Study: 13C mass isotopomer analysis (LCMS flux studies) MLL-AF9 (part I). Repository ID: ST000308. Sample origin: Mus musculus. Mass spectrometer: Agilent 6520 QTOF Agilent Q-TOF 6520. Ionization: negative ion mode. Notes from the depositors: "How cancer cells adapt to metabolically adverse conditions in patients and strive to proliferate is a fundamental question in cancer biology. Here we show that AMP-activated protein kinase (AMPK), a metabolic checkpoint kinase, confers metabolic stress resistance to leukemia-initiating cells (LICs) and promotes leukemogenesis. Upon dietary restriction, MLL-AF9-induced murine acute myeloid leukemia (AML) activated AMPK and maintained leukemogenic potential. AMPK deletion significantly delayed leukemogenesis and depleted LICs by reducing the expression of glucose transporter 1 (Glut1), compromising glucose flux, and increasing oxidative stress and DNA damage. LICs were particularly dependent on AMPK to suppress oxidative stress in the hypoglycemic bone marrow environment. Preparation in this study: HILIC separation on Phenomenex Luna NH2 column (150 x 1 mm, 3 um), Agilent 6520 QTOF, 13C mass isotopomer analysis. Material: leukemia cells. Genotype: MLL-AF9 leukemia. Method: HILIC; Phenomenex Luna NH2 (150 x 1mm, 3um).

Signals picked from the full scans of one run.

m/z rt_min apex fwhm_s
193.064 6.45 1.4e3 11
131.054 6.49 3.2e3 42
867.186 6.52 2.2e3 74
345.099 6.55 1.8e3 50
270.082 6.55 1.5e3 53
277.118 6.55 1.2e3 17
360.118 6.57 1.5e3 10
271.098 6.59 4.1e3 35
866.587 6.60 2.0e3 56
391.287 6.60 1.9e3 93
680.609 6.60 1.4e3 45
842.555 6.62 5.5e3 53
797.535 6.62 1.3e3 39
305.048 6.64 3.9e3 47
269.078 6.65 3.4e3 46
870.185 6.65 1.9e3 60
864.561 6.65 1.3e3 27
479.173 6.67 2.6e3 82
208.068 6.67 1.4e3 24
390.826 6.69 1.7e3 91
869.184 6.70 2.2e3 74
666.613 6.70 1.6e3 26
708.644 6.70 1.6e3 45
345.102 6.72 1.8e3 12
868.186 6.72 1.7e3 80
176.042 6.72 1.6e3 50
599.231 6.74 5.2e3 85
172.096 6.74 3.7e3 13
744.558 6.74 1.9e3 67
525.142 6.74 1.8e3 70
601.231 6.74 1.5e3 61
271.096 6.75 3.8e3 59
761.567 6.75 1.7e3 38
223.027 6.77 2.2e3 55
847.613 6.79 1.6e3 10
692.653 6.80 2.2e3 67
822.567 6.80 2.0e3 48
323.078 6.80 1.3e3 21
121.029 6.84 3.7e3 17
235.180 6.84 2.9e3 88
235.107 6.84 1.2e3 18
796.537 6.85 4.1e3 67
743.540 6.85 3.5e3 75
228.159 6.85 3.3e3 10
359.115 6.85 3.0e3 66
407.155 6.85 2.8e3 66
345.108 6.85 2.6e3 9
146.080 6.85 1.8e3 44
286.101 6.87 1.6e3 33
741.553 6.89 2.9e3 37
851.498 6.89 1.5e3 37
406.157 6.90 5.8e3 83
852.500 6.90 2.1e3 47
763.568 6.90 1.5e3 9
708.640 6.90 1.5e3 16
265.120 6.90 1.4e3 12
588.475 6.92 2.2e3 71
850.498 6.94 2.6e3 53
803.543 6.94 1.7e3 25
239.059 6.94 1.7e3 65
600.233 6.95 2.7e3 78
321.074 6.95 2.6e3 45
239.060 6.95 1.6e3 10
395.094 6.95 1.5e3 30
271.149 6.95 1.5e3 16
467.166 6.95 1.4e3 45
177.024 6.97 2.6e3 11
388.826 6.97 1.6e3 63
146.027 6.97 1.3e3 15
177.023 7.00 2.6e3 8
762.526 7.04 2.0e3 8
889.573 7.05 1.3e3 41
693.324 7.07 1.5e3 15
746.521 7.09 2.9e3 35
117.054 7.09 2.1e3 12
289.057 7.10 1.7e3 119
241.118 7.14 4.4e3 14
294.069 7.15 5.5e3 62
843.584 7.15 4.4e3 70
826.560 7.17 1.7e3 11
168.035 7.19 1.4e3 17
832.517 7.22 1.6e3 23
748.547 7.22 1.6e3 60
317.116 7.22 1.4e3 27
196.027 7.24 2.3e3 20
214.144 7.24 1.4e3 13
271.153 7.24 1.3e3 6
515.151 7.25 2.5e3 277
293.075 7.27 1.7e3 43
855.554 7.29 3.9e3 40
826.573 7.29 1.9e3 7
183.961 7.29 1.8e3 30
168.041 7.29 1.4e3 20
502.098 7.30 1.5e3 43
395.091 7.30 1.4e3 9
620.467 7.30 1.3e3 14
908.587 7.32 3.8e3 32
579.075 7.32 2.1e3 29
235.180 7.32 1.7e3 45
251.103 7.32 1.6e3 18
884.572 7.32 1.6e3 31
763.536 7.32 1.5e3 25
833.521 7.32 1.4e3 25
806.501 7.34 4.9e3 37
660.566 7.34 3.4e3 19
638.208 7.34 2.2e3 174
676.470 7.34 1.5e3 4
501.084 7.35 3.6e3 5
466.154 7.35 1.8e3 13
644.589 7.35 1.3e3 70
560.475 7.37 2.0e3 55
856.557 7.37 1.8e3 41
653.116 7.37 1.8e3 30
221.090 7.37 1.6e3 14
506.123 7.39 2.3e3 26
443.236 7.39 1.5e3 6
286.976 7.40 5.1e3 27
889.576 7.40 2.3e3 12
687.603 7.40 2.3e3 87
528.107 7.40 1.4e3 32
543.015 7.40 1.4e3 22
778.136 7.40 1.4e3 19
697.175 7.40 1.3e3 80
401.048 7.40 1.3e3 177
1006.584 7.42 2.9e3 25
807.504 7.42 2.8e3 40
273.000 7.42 2.6e3 24
666.599 7.42 1.8e3 16
822.580 7.42 1.4e3 9
643.593 7.42 1.3e3 114
395.095 7.42 1.2e3 5
881.168 7.44 2.1e3 16
646.047 7.44 2.1e3 19
127.007 7.44 1.7e3 14
832.511 7.44 1.4e3 13
261.055 7.44 1.3e3 23
501.066 7.45 5.6e3 7
374.036 7.45 2.8e3 14
631.138 7.47 5.1e3 20
756.153 7.47 2.9e3 17
1131.598 7.47 1.8e3 19
502.094 7.47 1.6e3 18
515.276 7.47 1.3e3 53
771.060 7.49 2.7e3 16
703.511 7.49 1.4e3 13
79.957 7.50 4.8e3 23
646.042 7.50 1.9e3 7
896.073 7.50 1.9e3 14
1007.587 7.50 1.7e3 23
833.517 7.50 1.3e3 21
722.504 7.50 1.3e3 7
874.093 7.52 4.6e3 14
537.005 7.52 2.3e3 18
999.112 7.52 1.4e3 13
418.000 7.52 1.3e3 27
751.550 7.54 1.7e3 84
391.289 7.54 1.3e3 14
815.557 7.55 1.7e3 32
129.092 7.55 1.4e3 44
579.080 7.57 1.8e3 8
744.552 7.57 1.5e3 35
183.963 7.59 1.7e3 25
912.569 7.60 3.1e3 73
558.465 7.60 2.3e3 53
522.102 7.60 1.8e3 15
620.454 7.62 1.4e3 11
267.077 7.62 1.4e3 13
274.050 7.62 1.4e3 37
293.074 7.64 1.4e3 28
841.570 7.65 3.0e3 31
891.590 7.65 2.8e3 25
827.595 7.67 1.7e3 98
231.131 7.69 1.3e3 10
181.965 7.70 4.7e3 42
597.530 7.70 2.0e3 25
791.561 7.70 1.3e3 22
762.513 7.72 3.6e3 95
619.434 7.74 4.0e3 69
271.099 7.74 2.1e3 50
839.550 7.74 1.8e3 45
829.574 7.74 1.7e3 7
274.052 7.74 1.5e3 13
911.565 7.75 5.1e3 83
172.956 7.75 2.0e3 10
671.613 7.77 1.5e3 73
231.134 7.77 1.2e3 59
677.535 7.79 2.1e3 10
536.503 7.79 1.8e3 16
850.649 7.79 1.4e3 20
679.501 7.79 1.3e3 12
662.547 7.79 1.3e3 8
187.107 7.80 3.3e3 35
788.530 7.80 2.0e3 86
844.581 7.82 2.5e3 42
726.524 7.84 5.2e3 72
132.012 7.84 2.4e3 30
865.577 7.84 1.3e3 8
728.536 7.85 2.4e3 21
599.500 7.87 3.1e3 96
812.528 7.87 1.7e3 8
